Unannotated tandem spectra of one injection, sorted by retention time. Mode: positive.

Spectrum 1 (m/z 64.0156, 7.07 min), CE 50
40.3576 / 100

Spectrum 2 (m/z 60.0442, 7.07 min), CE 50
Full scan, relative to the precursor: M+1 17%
42.0338 / 2
43.0178 / 37
60.0443 / 100

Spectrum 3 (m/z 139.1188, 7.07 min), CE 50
92.1101 / 100
98.0965 / 43
111.0917 / 32

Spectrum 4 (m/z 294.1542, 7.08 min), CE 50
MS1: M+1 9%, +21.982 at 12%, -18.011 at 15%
52.9404 / 88
54.7118 / 81
55.6524 / 100
78.8931 / 77
91.3119 / 75

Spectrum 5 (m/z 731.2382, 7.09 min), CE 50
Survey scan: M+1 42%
287.9699 / 13
497.1439 / 30
498.1492 / 40
557.1640 / 57
616.1733 / 100

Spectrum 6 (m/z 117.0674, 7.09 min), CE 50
70.0650 / 30
71.0683 / 100

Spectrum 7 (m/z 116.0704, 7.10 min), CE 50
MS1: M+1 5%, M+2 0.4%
70.0651 / 100
116.0705 / 35

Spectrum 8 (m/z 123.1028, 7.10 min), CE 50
59.0677 / 18
74.0784 / 35
76.0940 / 100
80.0496 / 28
123.1020 / 9

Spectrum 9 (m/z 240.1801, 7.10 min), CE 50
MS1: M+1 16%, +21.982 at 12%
58.0653 / 100
65.5081 / 82
74.9696 / 77
98.4291 / 91
108.3096 / 76
113.5554 / 77
180.4126 / 89
183.4554 / 78

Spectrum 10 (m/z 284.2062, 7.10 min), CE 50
56.1300 / 100
71.5732 / 88
77.7985 / 87
102.4242 / 93

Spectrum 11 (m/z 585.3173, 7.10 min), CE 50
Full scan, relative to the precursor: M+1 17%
77.2103 / 30
160.7430 / 34
168.5446 / 38
284.4265 / 33
422.4378 / 34
455.2120 / 34
585.3135 / 100

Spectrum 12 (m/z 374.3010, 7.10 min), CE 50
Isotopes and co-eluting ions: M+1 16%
70.0724 / 87
71.9690 / 100
146.1273 / 84
161.0837 / 95

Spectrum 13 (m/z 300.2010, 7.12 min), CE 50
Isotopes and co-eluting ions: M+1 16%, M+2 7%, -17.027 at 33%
61.5222 / 87
109.7559 / 100
159.1003 / 83
236.6582 / 85
273.8368 / 89

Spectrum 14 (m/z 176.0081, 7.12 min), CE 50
60.0807 / 100
108.1174 / 68
117.0549 / 71

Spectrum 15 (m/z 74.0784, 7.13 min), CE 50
46.0650 / 68
56.0494 / 4
57.0699 / 3
74.0785 / 100

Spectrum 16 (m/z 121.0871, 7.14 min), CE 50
74.0785 / 100
121.0873 / 35

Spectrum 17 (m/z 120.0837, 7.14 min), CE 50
66.6458 / 3
73.0751 / 100
74.0785 / 85
95.1519 / 4
120.0837 / 43

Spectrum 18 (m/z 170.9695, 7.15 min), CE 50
46.0651 / 99
55.0546 / 37
69.9605 / 27
72.0444 / 100
89.0712 / 44
170.9695 / 41

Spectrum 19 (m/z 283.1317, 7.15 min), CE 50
54.9781 / 34
61.0405 / 37
141.4894 / 32
142.4818 / 31
154.4588 / 35
168.0693 / 100
207.6111 / 33
275.3687 / 37

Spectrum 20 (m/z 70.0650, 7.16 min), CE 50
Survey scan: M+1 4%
43.0542 / 1
70.0651 / 100

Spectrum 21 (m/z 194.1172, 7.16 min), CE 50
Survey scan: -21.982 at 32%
49.9458 / 11
58.0652 / 29
107.0490 / 15
135.0441 / 100
194.1179 / 40

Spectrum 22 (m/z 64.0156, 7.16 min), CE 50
41.1422 / 86
41.1443 / 100
45.8432 / 89
46.2208 / 90
47.0639 / 80
50.7813 / 84
51.5297 / 82
53.9832 / 89
59.9028 / 83
60.3424 / 85

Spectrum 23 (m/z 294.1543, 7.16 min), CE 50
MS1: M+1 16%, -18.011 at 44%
84.8086 / 100
134.3049 / 89

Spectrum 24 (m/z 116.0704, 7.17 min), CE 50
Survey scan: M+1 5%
70.0650 / 100
116.0705 / 36

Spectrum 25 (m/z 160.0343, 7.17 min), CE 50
50.4302 / 30
55.8740 / 33
59.2599 / 33
72.0810 / 33
103.6080 / 33
119.6803 / 36
130.6784 / 32
160.0346 / 100

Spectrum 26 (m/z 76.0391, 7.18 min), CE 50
59.0678 / 100

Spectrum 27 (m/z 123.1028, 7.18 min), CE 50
59.0678 / 17
66.9958 / 10
74.0786 / 46
76.0941 / 100
78.9265 / 10
80.0493 / 49

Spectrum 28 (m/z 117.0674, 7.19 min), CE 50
70.0650 / 29
71.0683 / 100

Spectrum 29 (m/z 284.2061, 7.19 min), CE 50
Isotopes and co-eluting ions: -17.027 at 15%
50.0884 / 92
52.8935 / 100
153.2653 / 92
269.9111 / 90

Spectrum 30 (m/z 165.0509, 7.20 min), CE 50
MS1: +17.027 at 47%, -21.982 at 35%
40.9657 / 91
52.9493 / 100
150.1629 / 96
155.8227 / 95

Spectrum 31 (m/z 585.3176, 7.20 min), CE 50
319.0837 / 36
331.8709 / 41
536.4248 / 34
585.3209 / 100

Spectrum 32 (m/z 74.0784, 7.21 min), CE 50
46.0651 / 100
56.0494 / 4

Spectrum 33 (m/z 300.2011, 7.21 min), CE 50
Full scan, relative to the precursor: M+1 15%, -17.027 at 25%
60.8689 / 100

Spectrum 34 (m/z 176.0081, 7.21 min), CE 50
61.4575 / 98
65.1286 / 100
84.6685 / 97
107.8162 / 95

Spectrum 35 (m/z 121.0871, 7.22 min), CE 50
74.0785 / 100
121.0873 / 36

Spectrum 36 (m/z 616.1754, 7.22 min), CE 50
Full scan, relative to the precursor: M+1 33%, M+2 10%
381.4016 / 4
468.1054 / 5
482.1191 / 10
483.1253 / 16
497.1412 / 52
498.1491 / 84
498.2363 / 6
557.1615 / 84
557.2619 / 6
616.1752 / 100

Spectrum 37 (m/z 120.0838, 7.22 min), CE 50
46.6905 / 18
66.2099 / 16
73.0750 / 96
74.0785 / 100
98.3230 / 15
120.0831 / 52

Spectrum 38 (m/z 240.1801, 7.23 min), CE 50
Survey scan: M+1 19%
62.3863 / 86
66.3243 / 93
70.4444 / 83
81.8690 / 99
94.0528 / 100
100.0315 / 86

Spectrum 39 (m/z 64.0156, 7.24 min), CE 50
42.4034 / 91
50.5353 / 100
58.0448 / 90

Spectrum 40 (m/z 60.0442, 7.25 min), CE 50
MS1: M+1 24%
42.0337 / 2
43.0178 / 35
60.0443 / 100

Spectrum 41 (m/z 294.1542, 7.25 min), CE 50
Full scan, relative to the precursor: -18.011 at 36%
52.4742 / 84
57.2347 / 93
66.5733 / 90
74.9516 / 91
107.7653 / 95
127.6488 / 98
158.5928 / 90
198.1967 / 96
258.1312 / 100

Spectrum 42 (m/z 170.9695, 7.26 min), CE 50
46.0651 / 100
49.0188 / 30
55.0542 / 52
72.0445 / 62
89.0708 / 63
168.8904 / 30

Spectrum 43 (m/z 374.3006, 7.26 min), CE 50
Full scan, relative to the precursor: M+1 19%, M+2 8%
122.8626 / 73
138.4247 / 78
161.3722 / 100
206.2392 / 79
210.8228 / 86
252.5353 / 83
276.6329 / 78

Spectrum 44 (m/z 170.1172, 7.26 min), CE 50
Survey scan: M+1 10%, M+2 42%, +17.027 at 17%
139.3206 / 26
170.1179 / 100

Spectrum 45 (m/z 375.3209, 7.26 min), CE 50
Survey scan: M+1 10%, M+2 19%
52.7167 / 100
60.7611 / 95
64.4892 / 86
65.4134 / 96
73.3155 / 94
97.6561 / 94

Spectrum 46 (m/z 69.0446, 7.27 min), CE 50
40.6572 / 11
42.8237 / 11
60.4748 / 13
69.0447 / 100

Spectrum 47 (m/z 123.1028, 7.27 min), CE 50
59.0678 / 23
65.9789 / 12
70.0436 / 12
76.0941 / 100
80.0490 / 59

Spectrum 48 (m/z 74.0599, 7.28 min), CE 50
46.0650 / 100
74.0600 / 8

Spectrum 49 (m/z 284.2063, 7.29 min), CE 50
52.5943 / 84
53.4278 / 81
54.2164 / 85
95.7996 / 95
104.7620 / 88
142.2218 / 100
168.6773 / 87
188.0863 / 95

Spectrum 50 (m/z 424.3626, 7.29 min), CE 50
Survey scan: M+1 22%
59.9925 / 100
116.0553 / 93
276.7874 / 89
310.6928 / 96

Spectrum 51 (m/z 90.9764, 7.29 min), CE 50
40.1928 / 91
41.1337 / 96
56.8634 / 100

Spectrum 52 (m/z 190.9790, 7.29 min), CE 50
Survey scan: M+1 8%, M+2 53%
61.5714 / 100
77.0536 / 89

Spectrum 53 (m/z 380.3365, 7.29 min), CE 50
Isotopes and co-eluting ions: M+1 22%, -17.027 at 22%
51.1647 / 100
58.7566 / 73
61.5896 / 75
79.2903 / 92
127.5636 / 90
148.3906 / 82
165.0422 / 81
176.7781 / 82

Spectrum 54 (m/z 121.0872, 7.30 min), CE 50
74.0785 / 100
102.3428 / 3
121.0872 / 35

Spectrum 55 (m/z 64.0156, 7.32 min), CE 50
46.7382 / 93
56.1061 / 100

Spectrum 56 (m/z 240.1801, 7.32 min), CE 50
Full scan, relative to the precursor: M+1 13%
50.5068 / 84
96.0444 / 90
99.5960 / 79
101.9302 / 100
150.6108 / 95

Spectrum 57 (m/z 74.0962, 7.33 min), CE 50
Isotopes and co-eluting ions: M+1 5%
46.0650 / 11
74.0963 / 100

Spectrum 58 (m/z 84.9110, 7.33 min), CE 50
44.8601 / 3
45.0802 / 3
59.1702 / 2
65.3352 / 3
67.7722 / 3
78.9856 / 2
84.9111 / 100

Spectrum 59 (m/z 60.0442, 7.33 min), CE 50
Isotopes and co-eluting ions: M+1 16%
42.0337 / 2
43.0178 / 36
60.0443 / 100

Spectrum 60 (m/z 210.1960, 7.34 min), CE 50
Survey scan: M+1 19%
52.0533 / 100
127.8822 / 99
177.1995 / 97
193.1601 / 92

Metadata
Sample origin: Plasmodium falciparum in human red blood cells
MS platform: Thermo Orbitrap Exploris 240
This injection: dose: 41 µM; strain: PfD7-GFP; health: infected; time: 8 h; material: red blood cells; chromatography: HILIC; Atlantis Premier BEH Z-HILIC (100 x 2.1mm, 1.7um)
Study: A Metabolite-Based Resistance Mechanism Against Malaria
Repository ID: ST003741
